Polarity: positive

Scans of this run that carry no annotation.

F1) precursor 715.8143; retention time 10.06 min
strong (>30%): 715.8128
medium (5-30%): 103.0792 156.1003 195.0258 197.1177 225.1181 243.1517 248.1667 266.8297 331.2225 341.2143 374.0806 388.2328 401.0133 410.0520 421.9537 465.2883 482.2884 495.2504 513.0143 524.0270 526.3489 568.3692 583.4054 592.5729 612.0185 634.3593 648.3990 655.9408 676.5818 713.5848

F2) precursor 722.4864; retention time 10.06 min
strong (>30%): 685.4365 686.4411
medium (5-30%): 551.3245 663.4638 664.4561
weak (<5%): 156.0942 192.0891 210.9616 234.1816 265.0310 307.1185 313.1906 327.0722 368.2006 383.1377 383.1630 439.2115 440.1990 495.2517 496.2693 511.3563 552.3256 583.3927 607.3963 608.3934 665.4581 670.4640 687.4425 694.9803 706.1525 706.8555 718.4926 719.3687 719.4272 720.9838

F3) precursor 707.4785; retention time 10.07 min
strong (>30%): 705.8112 707.4827
medium (5-30%): 90.9763 117.0881 190.9047 255.1575 283.2565 302.2025 313.1947 380.2431 400.2664 429.2833 447.2910 452.9527 481.8127 493.3171 495.2516 497.1414 623.6811 662.6681 704.4297 704.5003 704.8662 704.9882 705.1871 705.4794 705.7583

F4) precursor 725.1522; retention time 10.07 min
strong (>30%): 685.4341 686.4387
medium (5-30%): 607.3896 663.4557 664.4566 687.4368 725.1574
weak (<5%): 215.1440 251.0529 296.1622 327.0795 351.7344 383.1440 384.1381 439.2021 495.2683 496.2694 551.3276 552.3302 571.7358 608.3961 642.0688 686.3401 706.4666 709.7312 722.1812 722.8719 723.0836 723.1772 723.2771 723.4984

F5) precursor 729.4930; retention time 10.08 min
strong (>30%): 685.4369 686.4403
medium (5-30%): 687.4418 725.8304 726.1738 729.4921
weak (<5%): 139.1145 223.1214 273.6954 288.9585 305.1989 309.2769 621.4006 641.9211 678.4332 685.3143 685.9650 688.4497 688.4901 706.8225 717.1677 725.4870 725.9972 726.0734 726.4918 726.5739 726.8358 727.4849

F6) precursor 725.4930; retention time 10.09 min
strong (>30%): 685.4368 686.4388
medium (5-30%): 663.4500 664.4563 687.4415 725.4984
weak (<5%): 172.0652 185.1145 264.1779 272.1714 311.1456 321.1761 383.1416 408.2695 439.2012 440.2062 495.2613 496.2653 551.3356 561.9724 607.3903 608.3965 609.3929 616.3540 665.4756 684.3426 686.5199 688.4518 706.8138 721.7117 722.4642 723.1702 723.4844 723.7637 723.8502 723.9722

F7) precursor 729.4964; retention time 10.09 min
strong (>30%): 685.4344 686.4397
medium (5-30%): 687.4445 725.4918 725.8298 726.1627 726.8223 729.4982
weak (<5%): 137.0591 189.0379 217.0837 247.8311 266.2568 285.1246 300.9345 377.0959 469.3386 571.1966 600.3878 605.0047 612.4124 671.5784 685.2808 685.7477 686.5880 687.9222 688.4588 694.4814 707.5123 725.9919 726.3763 726.4907 727.3641 727.4164 727.4664 727.7334

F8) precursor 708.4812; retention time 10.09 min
strong (>30%): 706.1462 706.4846 706.8206
medium (5-30%): 705.8227 708.4894
weak (<5%): 87.0494 99.0797 117.0871 175.1346 309.2720 335.2192 428.1562 429.2916 454.9759 495.2678 505.3362 524.7276 552.3326 554.8749 590.7426 649.1140 662.9874 663.4705 681.4811 682.6941 688.8667 705.1548 705.4557 705.5110 706.0111 706.3804 706.7451

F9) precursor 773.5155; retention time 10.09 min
strong (>30%): 773.5145
medium (5-30%): 110.0722 145.0941 173.1122 194.1182 216.0324 267.1576 267.1903 303.0000 334.9639 359.0780 410.2535 411.9109 416.1973 430.1052 440.2189 466.3169 481.2666 582.3328 607.6005 625.3345 628.7574 634.3302 685.4331 706.1498 707.4977 707.9539 715.8182 719.4795 723.2922 758.2741 769.2076 770.1263 770.9218 771.1492 771.4938

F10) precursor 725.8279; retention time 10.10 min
strong (>30%): 685.4366 686.4373
medium (5-30%): 663.4508 664.4579 687.4444 725.8346
weak (<5%): 251.0474 328.0724 383.1542 439.2005 440.2029 495.2672 496.2682 551.3232 552.3363 607.3939 629.9971 634.4572 666.4674 688.4441 694.4657 709.9991 718.4954 719.5523 722.4886 722.8609 723.5103 724.0880 724.1638

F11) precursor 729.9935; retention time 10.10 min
strong (>30%): 685.4380 686.4407
medium (5-30%): 687.4424 726.1711 729.9927
weak (<5%): 169.0482 254.1539 261.8340 309.2726 336.8656 374.2367 388.2430 390.9061 407.0303 415.2299 505.3512 525.3812 577.4593 685.3329 685.5151 686.2591 686.7892 688.4463 701.8778 703.4527 704.4295 706.4641 706.8187 719.9289 725.9598 726.3860 726.4885 726.8286 727.4158 727.4782 727.5781

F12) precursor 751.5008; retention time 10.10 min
strong (>30%): 751.5096
medium (5-30%): 87.0556 88.0589 104.9902 173.0800 184.8892 242.8145 261.1280 351.2316 409.2566 439.1984 445.2882 449.1557 453.1753 472.8221 520.3271 556.1987 607.3895 621.4199 663.4317 685.4420 688.9337 706.0739 706.4949 712.0040 724.8505 737.5143 747.5210 748.1714 748.5099 748.8670 749.4984 749.6412 749.8403 749.9499

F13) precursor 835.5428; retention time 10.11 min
strong (>30%): 173.0788
medium (5-30%): 226.9458 349.3072 647.7715 685.4600 706.8107 751.5104 752.0061 798.3058 833.5943
weak (<5%): 117.0843 174.0866 214.9888 232.9211 244.1643 267.1107 304.9966 395.2250 397.1236 423.8359 435.2473 604.9928 654.2141 664.9760 674.4854 685.4343 751.0015 752.5112 758.4900 764.2028 777.5303 784.9402 787.9581 810.4872

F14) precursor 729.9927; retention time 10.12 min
strong (>30%): 685.4370 686.4401
medium (5-30%): 687.4432 725.8174 726.1606 726.5069 730.0010
weak (<5%): 78.9280 97.1009 275.1260 288.1907 327.1858 335.2173 446.3025 456.8206 560.8866 565.0960 608.0846 659.0378 688.4437 693.9993 694.4659 699.9603 703.4183 704.4495 704.8145 706.1579 706.8124 707.1547 724.5999 726.4614 726.8350 727.3946 727.4623 728.0214 728.2430

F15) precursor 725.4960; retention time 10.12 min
strong (>30%): 685.4346 686.4392
medium (5-30%): 663.4487 687.4430 725.4960
weak (<5%): 252.1117 255.1211 285.2066 291.2390 309.2820 327.0764 363.1696 371.2386 383.1420 439.1999 495.2610 551.3283 607.3576 607.4027 608.3978 648.2543 664.4618 665.4589 672.0695 674.8646 678.4481 699.4843 723.0919 723.2979 723.5023 723.9922

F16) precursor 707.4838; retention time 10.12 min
strong (>30%): 707.4823
medium (5-30%): 166.1285 264.2735 270.2290 363.9049 403.2674 418.2911 424.2623 457.2143 493.6611 505.3286 530.3412 607.3849 608.4131 641.4321 663.4382 667.1675 672.4654 686.7995 703.9857 704.0135 705.0032 705.1474 705.4607 705.5146 705.8123

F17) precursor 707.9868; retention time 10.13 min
strong (>30%): 706.1490 706.4828
medium (5-30%): 707.9885
weak (<5%): 115.0764 117.0908 175.1319 215.1467 273.1832 305.8697 309.2801 331.2240 334.2490 360.2468 394.7361 447.3062 596.2512 640.4280 672.6646 704.5012 704.9926 705.1595 705.3500 705.4559 706.2269 706.3995

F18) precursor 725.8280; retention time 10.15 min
strong (>30%): 685.4365 686.4391 725.8326
medium (5-30%): 551.3271 663.4538 664.4638 687.4361 722.4838
weak (<5%): 97.0655 115.0717 156.0851 173.0797 193.0818 309.2819 310.2856 331.2260 333.2803 375.7476 385.7562 439.1951 532.3430 544.3732 575.9288 593.8206 665.4628 685.3079 691.9137 703.4550 706.4891 723.3846 723.4553 723.5094 723.8917 724.2535

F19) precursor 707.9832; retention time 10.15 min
strong (>30%): 706.1435 706.4827
medium (5-30%): 117.0762 704.9943 706.2066 707.9836
weak (<5%): 137.1102 229.1482 296.0968 329.1787 365.0140 408.1507 409.7700 431.0504 462.8050 467.3072 479.0128 482.2354 495.2714 496.3367 503.3185 525.8332 563.3624 612.4218 654.8907 670.1919 704.6383 705.5447 705.8753 705.9915

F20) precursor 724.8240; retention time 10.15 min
strong (>30%): 685.4348 686.4415
medium (5-30%): 213.1057 554.3656 583.9009 607.3911 643.6552 663.4558 664.4510 722.4838 724.8255
weak (<5%): 186.1175 223.0982 267.1818 285.8506 360.2749 453.0039 481.2298 552.3290 673.1320 675.0560 680.9706 685.5284 687.4409 693.6971 694.4382 703.5873 706.1257 719.9896 720.7366 721.5121 722.7984 723.0900 723.2991

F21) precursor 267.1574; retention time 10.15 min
strong (>30%): 267.1579
medium (5-30%): 249.1447
weak (<5%): 182.1347 234.8676 242.9754 247.8829 260.8899 265.1241 265.1499

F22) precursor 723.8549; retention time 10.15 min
strong (>30%): 685.4339 686.4418
medium (5-30%): 439.2072 551.3559 607.3914 608.4014 663.4712 687.4474 706.1469 706.4933 720.1401 721.4059 721.4689
weak (<5%): 117.0901 227.1234 308.1913 319.0298 342.8712 396.1397 402.9666 445.2881 535.1577 557.1981 637.4848 665.4631 685.9499 687.4045 705.6767 708.7857 709.4937 720.6747 722.2565

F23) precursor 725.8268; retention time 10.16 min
strong (>30%): 685.4346 686.4438 725.8311
medium (5-30%): 285.7512 495.2650 663.4573 664.4620 687.4455 722.4780 723.4722 723.6890 723.7888 723.8899 723.9974 724.1158 724.1816
weak (<5%): 233.1749 234.1344 240.1282 267.1685 268.1227 286.1303 309.1999 330.7213 341.2062 670.4567 681.2267 688.2556 722.7030 723.1106 723.7421

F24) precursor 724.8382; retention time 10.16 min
strong (>30%): 685.4343 686.4404
medium (5-30%): 101.0892 247.0517 272.1681 330.0688 373.2379 422.7681 535.1397 551.3123 560.8739 583.4112 663.4550 664.4220 665.4796 681.5820 687.4427 698.4616 699.4863 706.6950 721.4833 722.4773 723.2672

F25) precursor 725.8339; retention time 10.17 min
strong (>30%): 685.4335 686.4410 725.8291
medium (5-30%): 687.4430 723.3068 723.4985 724.2347
weak (<5%): 239.1289 286.8594 371.2693 447.2939 543.3654 552.3375 607.3907 663.4681 674.9351 688.4453 688.6753 703.4405 709.7531 715.1328 718.5151 723.0787 723.4356 723.6197 723.7595 723.9915 724.1726

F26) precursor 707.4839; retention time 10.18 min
strong (>30%): 707.4792
medium (5-30%): 99.0773 117.0914 235.1475 271.1217 302.7064 309.2893 357.1515 377.9196 438.7861 445.8041 633.4633 668.5215 702.7331 705.3259 705.4268 705.7711 705.8256

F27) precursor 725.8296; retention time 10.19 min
strong (>30%): 685.4347 725.8303
medium (5-30%): 663.4605 686.4418 706.4814 723.3008 723.4920 724.0041 724.2253
weak (<5%): 157.1196 252.1591 272.1883 325.2153 339.2262 347.1477 422.2419 429.4403 448.2916 612.9291 669.4575 687.4442 688.4553 697.8821 700.8162 706.6151 706.7150 706.8044 706.9813 707.4705 723.1104

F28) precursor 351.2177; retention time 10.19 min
strong (>30%): 349.1877 351.2162
medium (5-30%): 329.9465
weak (<5%): 111.0683 151.0959 183.0606 208.0732 215.0380 225.1156 229.0486 240.9636 242.0681 255.0721 289.1382 293.1377 293.1642 295.1501 332.1742

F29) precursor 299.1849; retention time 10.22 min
strong (>30%): 299.1820
medium (5-30%): 133.0875 160.9632 175.0006 177.1004 253.1750 283.1736 297.1812 297.2346
weak (<5%): 88.9939 115.9640 129.9861 184.8839 186.9445 221.0260 231.0453 236.8887 240.1089 253.2466 253.8721 257.2401

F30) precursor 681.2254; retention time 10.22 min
strong (>30%): 134.0177 160.0643 171.9405 203.0627 205.0451 209.0822 245.0849 305.8704 307.7092 336.7245 392.2672 404.1544 406.9024 435.3046 452.7189 535.8646 622.3397 623.0548 679.4193 679.4836 679.5297

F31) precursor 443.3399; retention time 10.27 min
strong (>30%): 115.9635 123.0287 123.0421 162.9848 176.9796 197.0855 208.9556 240.9629 247.1319 273.1746 274.8800 291.8802 296.9585 298.1343 306.8865 324.6544 329.0062 373.2337 395.0203 441.3298 441.3690

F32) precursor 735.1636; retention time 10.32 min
strong (>30%): 735.1654
medium (5-30%): 77.0605 101.0935 168.9788 196.9953 197.0841 214.9149 266.8391 271.1551 287.2772 292.0824 310.2006 363.1573 372.2430 464.8892 467.3120 507.9241 515.8323 546.0065 554.8690 584.4146 601.4296 611.4040 633.9240 662.6685 671.6116 678.4927 680.5290 680.8238 731.4631 731.9792 732.2213 732.4730 732.5037 733.3615 733.4694

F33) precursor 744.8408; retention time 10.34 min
strong (>30%): 744.8325
medium (5-30%): 123.0423 178.0544 203.0630 208.1356 255.1223 257.1037 258.9792 267.8511 283.1346 305.8868 415.9503 479.9930 496.8461 503.2997 550.9401 551.3666 576.0422 684.9698 691.7946 725.4814 729.4180 735.3542 735.7206 738.9313 741.0109 741.6902 742.5254 743.1911

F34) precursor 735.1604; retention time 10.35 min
strong (>30%): 735.1503
medium (5-30%): 115.0712 155.0635 211.0879 215.1478 228.1494 231.0618 249.1475 257.9331 273.2181 307.7094 323.8780 409.2630 439.1875 439.3346 465.2891 467.7916 487.3347 495.3129 497.2751 612.9158 647.7778 670.8939 671.9323 676.0646 718.4927 724.7209 731.4561 731.9773 732.4805 733.5303

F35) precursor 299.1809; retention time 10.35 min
strong (>30%): 299.1818
medium (5-30%): 86.0000 129.9866 161.1311 175.0702 179.0662 182.1291 200.1150 215.0672 241.1434 254.1810 280.1973 281.1298 297.1656 297.2418
weak (<5%): 162.9987 241.1245 253.1810

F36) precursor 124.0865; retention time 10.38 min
strong (>30%): 124.0865
weak (<5%): 83.0597

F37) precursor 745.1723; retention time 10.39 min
strong (>30%): 745.1786
medium (5-30%): 101.0970 117.0866 117.9532 150.1019 244.1668 249.1321 302.2097 376.2769 389.2377 415.9352 508.9955 554.8757 561.3737 720.1451 726.1738 730.5439 738.9620 741.0107 741.1816 742.8442 743.1840 743.4221 743.6132

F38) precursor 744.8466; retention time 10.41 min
strong (>30%): 744.8406
medium (5-30%): 99.0802 157.1220 184.9876 187.1078 203.0894 215.1570 221.0403 225.0132 276.8384 338.0226 371.2495 442.0346 496.3242 558.9231 682.3642 699.5631 707.4764 726.1716 741.3362 741.8262 742.5176 742.9940 743.0419 743.1960

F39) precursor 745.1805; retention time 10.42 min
strong (>30%): 745.1750
medium (5-30%): 99.0854 117.0902 147.0011 272.1805 273.1951 281.2571 321.1404 333.0407 426.1597 438.2969 505.3485 574.7620 586.9975 595.5118 742.1161 742.5187 743.5350
weak (<5%): 146.9222 185.1163 254.1102 367.2473 441.2228 711.4043 725.8154

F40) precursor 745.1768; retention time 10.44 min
strong (>30%): 745.1733
medium (5-30%): 244.1698 345.1766 661.4540 725.8329 743.1994 743.2354 743.5303
weak (<5%): 90.9765 113.0594 139.1017 159.1375 215.1453 233.0805 365.7542 389.2580 467.2928 525.3555 535.2849 553.3574 662.4371 665.9911 729.1260 741.3683 742.8654 742.9764 743.1199
